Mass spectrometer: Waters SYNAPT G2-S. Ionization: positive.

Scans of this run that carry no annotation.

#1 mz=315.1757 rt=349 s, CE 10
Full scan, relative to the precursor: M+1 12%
268.828 100
315.173 40
234.869 36
97.034 22
66.065 20
81.989 20
82.060 20
116.045 20
173.089 20
140.159 19
194.823 19
311.934 19

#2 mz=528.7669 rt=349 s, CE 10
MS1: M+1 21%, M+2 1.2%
528.764 100
236.926 74
269.002 32
448.245 22
386.943 19
462.753 17
123.996 17
371.282 17
446.953 16
495.970 15
406.362 14
445.208 14
221.946 14
197.095 13
458.352 12
124.111 12
143.105 12
501.104 12

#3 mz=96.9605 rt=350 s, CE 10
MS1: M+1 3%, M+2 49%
86.997 100
53.963 49
74.990 49
86.927 49

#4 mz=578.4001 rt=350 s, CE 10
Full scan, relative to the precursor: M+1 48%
578.399 100
255.209 71
124.110 37
438.881 31
307.763 28
560.403 26
504.831 18
505.752 15
127.036 15
256.217 14
110.919 13
234.229 13
198.943 12
322.069 12
156.846 11
206.802 11
337.374 11
387.293 11

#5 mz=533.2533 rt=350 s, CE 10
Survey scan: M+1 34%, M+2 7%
175.057 100
115.126 55
533.254 41
445.195 12
115.046 9
530.437 8
405.217 7
317.077 7
341.168 6
445.203 5
384.104 4
236.245 4
529.193 4
175.111 4
138.985 3
235.874 3
236.022 3
104.070 3

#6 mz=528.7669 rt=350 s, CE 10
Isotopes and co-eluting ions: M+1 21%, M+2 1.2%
528.771 100
69.069 16
443.882 15
462.250 13
295.020 11
321.332 10
269.111 7
479.427 7
408.143 7
54.080 6
60.059 6
187.905 6
326.995 6
289.852 6
303.349 6
516.144 6

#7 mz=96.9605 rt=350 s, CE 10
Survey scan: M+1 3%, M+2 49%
82.800 100
58.246 93
80.219 93
82.633 93

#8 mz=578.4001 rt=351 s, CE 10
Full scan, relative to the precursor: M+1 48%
578.401 100
536.385 21
245.057 8
560.400 7
349.234 6
560.373 6
539.809 5
290.116 5
574.605 4
348.880 4
438.021 4
459.688 4
138.990 4
120.876 3
426.971 3
454.800 3
561.398 3
126.959 3

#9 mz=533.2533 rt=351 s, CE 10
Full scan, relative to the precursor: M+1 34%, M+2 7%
533.255 100
497.391 34
507.123 33
337.955 27
383.088 26
286.110 22
487.975 20
73.933 19
287.903 19
328.783 19
348.242 19
200.207 18
343.212 18
353.213 18
362.854 18
497.816 18
268.978 16
300.261 16

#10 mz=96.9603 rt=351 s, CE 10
50.798 100
83.258 10
93.008 7
59.430 4
59.445 4
57.439 4
68.008 4
70.272 4
81.558 4
81.637 4
88.917 4

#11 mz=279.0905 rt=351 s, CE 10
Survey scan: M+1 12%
279.089 100
172.864 73
201.041 44
156.888 39
241.109 27
171.865 26
202.048 26
173.048 25
199.860 20
219.856 20
155.872 19
240.884 19
189.064 18
277.070 17

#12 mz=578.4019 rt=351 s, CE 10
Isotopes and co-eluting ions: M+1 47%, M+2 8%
578.398 100
257.895 17
403.262 14
118.084 13
435.276 12
560.378 10
256.211 9
204.910 9
255.208 6
285.094 6
538.262 6
254.253 5
82.093 5
97.026 5
326.216 5
375.429 5
404.755 5
519.765 5

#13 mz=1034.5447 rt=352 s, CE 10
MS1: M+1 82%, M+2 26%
1034.539 100
901.211 12
634.484 10
856.034 8
838.597 8
929.602 7
243.162 7
808.799 7
556.333 6
906.640 5
109.103 4
388.425 4
529.486 4
942.933 4
187.812 4
309.807 4
387.931 4
404.024 4

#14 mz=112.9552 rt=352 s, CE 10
79.750 100
69.445 82
66.046 56
53.136 47
57.534 44
67.837 44
74.498 44
84.027 44
94.039 44
72.287 41

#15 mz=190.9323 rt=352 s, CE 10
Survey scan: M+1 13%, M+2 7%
138.743 100
152.902 85
160.720 49
64.715 49
64.682 46
108.782 46
82.880 45
75.832 43
135.204 43
147.622 43
174.638 43

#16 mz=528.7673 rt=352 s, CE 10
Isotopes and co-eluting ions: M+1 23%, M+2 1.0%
528.766 100
283.097 7
346.200 6
397.907 6
511.246 5
355.799 4
211.147 4
519.760 3
243.842 2
522.275 2
193.958 2
121.002 2
121.041 2
136.175 2
248.786 2
320.147 2
331.021 2
422.001 2

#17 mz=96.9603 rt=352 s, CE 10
80.466 100
73.460 94
73.586 94
87.732 94

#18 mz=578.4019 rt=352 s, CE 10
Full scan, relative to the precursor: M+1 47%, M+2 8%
578.399 100
244.207 24
477.189 12
533.598 8
531.837 7
244.152 6
252.069 5
269.274 5
310.366 5
422.431 5
494.481 5
506.445 5
52.972 5
115.017 5
328.799 5
375.162 5
562.278 5
53.065 5

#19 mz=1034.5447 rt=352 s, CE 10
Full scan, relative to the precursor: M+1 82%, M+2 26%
1034.540 100
791.734 30
888.844 17
895.809 11
174.926 9
236.870 9
306.806 9
296.200 9
852.935 9
73.014 8
899.167 8
955.497 8
110.951 8
187.912 8
402.308 8
558.887 8
726.333 8
160.016 7

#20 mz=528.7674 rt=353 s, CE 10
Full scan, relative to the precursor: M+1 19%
132.135 100
528.770 98
187.149 28
240.027 20
393.126 19
77.884 18
243.795 18
490.599 17
66.085 16
249.283 15
393.021 14
262.952 13
84.960 11
367.966 11
503.123 11
257.899 10
300.905 10
442.207 9

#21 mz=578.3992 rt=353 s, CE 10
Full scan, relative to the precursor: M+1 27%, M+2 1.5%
578.401 100
306.221 66
173.797 64
185.827 44
323.079 20
268.898 10
514.949 10
209.031 8
62.958 6
550.330 6
209.052 5
130.886 5
330.915 5
395.226 5
74.990 5
228.756 5
270.289 5
563.253 5

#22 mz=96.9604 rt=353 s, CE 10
63.098 100
59.348 94
78.731 89
69.629 83
63.344 78
81.436 78

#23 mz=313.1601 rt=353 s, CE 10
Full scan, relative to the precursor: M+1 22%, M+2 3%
313.157 100
243.171 17
158.995 17
168.976 14
253.900 11
151.111 11
61.092 6
77.071 6
183.868 6
231.884 6
260.789 6
266.914 6
275.872 6
165.072 6
270.221 6

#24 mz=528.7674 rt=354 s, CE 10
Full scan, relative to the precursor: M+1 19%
528.768 100
468.260 11
178.961 10
506.061 10
510.875 10
523.066 10
519.764 8
491.152 7
461.448 6
423.786 5
83.918 5
144.921 5
433.037 5
53.059 4
526.278 4
513.016 4
524.484 4

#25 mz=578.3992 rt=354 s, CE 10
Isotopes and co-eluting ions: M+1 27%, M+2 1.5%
210.158 100
578.402 7
210.216 5
127.129 3

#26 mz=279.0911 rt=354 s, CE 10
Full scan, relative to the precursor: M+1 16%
201.044 100
279.089 74
67.087 65
131.085 50
149.906 41
224.800 37
193.933 27
240.886 22
127.986 21
191.140 21
218.873 21
170.022 19
188.200 19
230.090 19
85.006 18
122.032 18
143.190 18
150.158 18

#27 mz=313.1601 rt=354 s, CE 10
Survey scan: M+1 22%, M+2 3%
313.159 100
163.972 29
201.008 12
231.950 12
186.900 10
104.013 10
105.887 10
162.968 9

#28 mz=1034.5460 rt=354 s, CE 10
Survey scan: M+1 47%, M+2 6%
1034.540 100
740.454 28
942.607 11
637.893 8
930.340 7
172.832 7
270.945 7
628.012 7
110.060 6
130.832 6
133.011 6
136.990 6
179.937 6
257.799 6
283.792 6
292.891 6
321.180 6
349.193 6

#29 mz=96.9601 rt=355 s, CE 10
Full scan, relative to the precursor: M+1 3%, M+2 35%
62.437 100
86.388 65
62.220 62
92.966 57
79.155 42
79.609 29

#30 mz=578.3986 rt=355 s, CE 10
578.407 100
578.393 42
563.307 12
437.133 10
512.307 8
459.885 7
503.998 7
560.394 7
437.257 7
173.105 6
176.091 5
395.386 5
479.887 5
182.970 4
283.859 4
284.187 4
334.662 4
344.845 4
